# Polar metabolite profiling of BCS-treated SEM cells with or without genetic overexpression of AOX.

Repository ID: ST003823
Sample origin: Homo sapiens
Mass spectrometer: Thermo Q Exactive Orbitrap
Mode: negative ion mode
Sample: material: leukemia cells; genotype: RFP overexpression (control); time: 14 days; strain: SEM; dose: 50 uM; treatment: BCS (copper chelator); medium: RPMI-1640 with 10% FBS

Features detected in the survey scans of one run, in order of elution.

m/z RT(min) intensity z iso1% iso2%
224.028 2.04 5.8e4 - - -
354.962 2.06 6.7e5 1 13 42
482.254 2.06 3.0e5 1 26 -
585.361 2.06 9.4e4 1 24 -
256.155 2.06 7.3e4 - - -
498.289 2.07 5.6e5 1 31 -
591.944 2.07 3.0e5 1 30 -
262.064 2.07 2.8e5 1 15 -
199.134 2.07 1.8e5 - - -
153.092 2.07 1.4e5 - - -
301.011 2.07 1.1e5 - - -
307.213 2.07 9.1e4 - - -
752.559 2.07 9.1e4 - - -
746.563 2.07 8.9e4 - - -
169.123 2.07 8.8e4 - - -
823.589 2.07 7.2e4 - - -
273.134 2.07 6.6e4 - - -
270.207 2.09 6.1e5 1 19 -
584.358 2.09 4.0e5 - - -
482.756 2.09 1.7e5 2 44 -
582.342 2.09 1.1e5 - - -
303.947 2.09 1.1e5 - - -
485.084 2.09 8.9e4 1 28 -
437.267 2.09 8.7e4 - - -
212.012 2.09 1.0e6 1 8 37
149.010 2.09 3.6e5 - - -
166.040 2.09 3.4e5 - - -
177.092 2.09 2.7e5 - - -
221.082 2.09 2.5e5 - - -
155.108 2.09 1.2e5 - - -
306.994 2.09 9.2e4 - - -
117.034 2.09 9.1e4 - - -
236.105 2.09 7.9e4 - - -
287.223 2.09 6.6e4 - - -
279.044 2.11 1.3e5 - - -
362.957 2.11 1.2e5 1 15 -
247.054 2.11 6.2e4 - - -
201.113 2.12 5.0e5 - - -
144.111 2.12 4.5e5 - - -
194.045 2.12 4.4e5 - - -
556.327 2.12 2.6e5 1 27 5
318.968 2.12 1.9e5 1 18 -
471.069 2.12 1.7e5 1 20 -
249.171 2.12 1.6e5 - - -
242.052 2.12 1.1e5 - - -
240.160 2.12 1.0e5 - - -
215.165 2.12 9.6e4 - - -
125.097 2.12 8.8e4 - - -
282.021 2.12 8.1e4 - - -
790.547 2.12 6.5e4 - - -
167.108 2.12 6.4e4 - - -
149.097 2.12 6.1e4 - - -
446.898 2.12 5.8e4 - - -
182.009 2.12 5.8e4 - - -
256.192 2.14 2.5e5 - - -
394.965 2.14 5.0e5 - - -
257.981 2.14 1.7e5 - - -
159.103 2.14 1.1e5 - - -
211.098 2.14 9.7e4 - - -
316.040 2.14 7.6e4 - - -
241.108 2.14 7.0e4 - - -
944.712 2.14 6.0e4 - - -
344.027 2.16 4.2e5 - - -
389.126 2.16 6.1e4 - - -
378.023 2.17 3.6e5 - - -
214.018 2.17 3.2e5 - - -
168.984 2.17 1.7e5 - - -
214.181 2.17 1.6e5 - - -
170.986 2.17 1.4e5 - - -
184.020 2.17 1.2e5 - - -
272.050 2.17 1.0e5 - - -
463.064 2.17 9.2e4 - - -
263.023 2.17 6.9e4 - - -
185.987 2.17 6.9e4 - - -
302.061 2.19 5.5e5 1 13 -
272.062 2.19 3.3e5 1 14 -
465.018 2.19 1.3e5 1 19 -
307.112 2.19 1.3e5 1 22 -
254.052 2.19 9.2e4 - - -
334.033 2.19 6.7e4 - - -
346.050 2.19 1.0e6 1 18 -
393.981 2.19 8.5e5 1 17 -
197.996 2.19 5.3e5 - - -
224.039 2.19 2.9e5 - - -
136.040 2.19 1.9e5 - - -
199.993 2.19 1.6e5 - - -
199.098 2.19 1.4e5 - - -
141.092 2.19 1.4e5 - - -
517.988 2.19 1.3e5 - - -
213.023 2.19 1.3e5 - - -
349.992 2.19 1.1e5 - - -
151.010 2.19 1.1e5 - - -
268.028 2.19 1.1e5 - - -
154.006 2.19 1.1e5 - - -
149.036 2.19 7.1e4 - - -
284.049 2.19 6.7e4 - - -
489.025 2.19 6.7e4 - - -
438.991 2.19 6.7e4 - - -
213.077 2.19 6.4e4 - - -
201.150 2.19 6.2e4 - - -
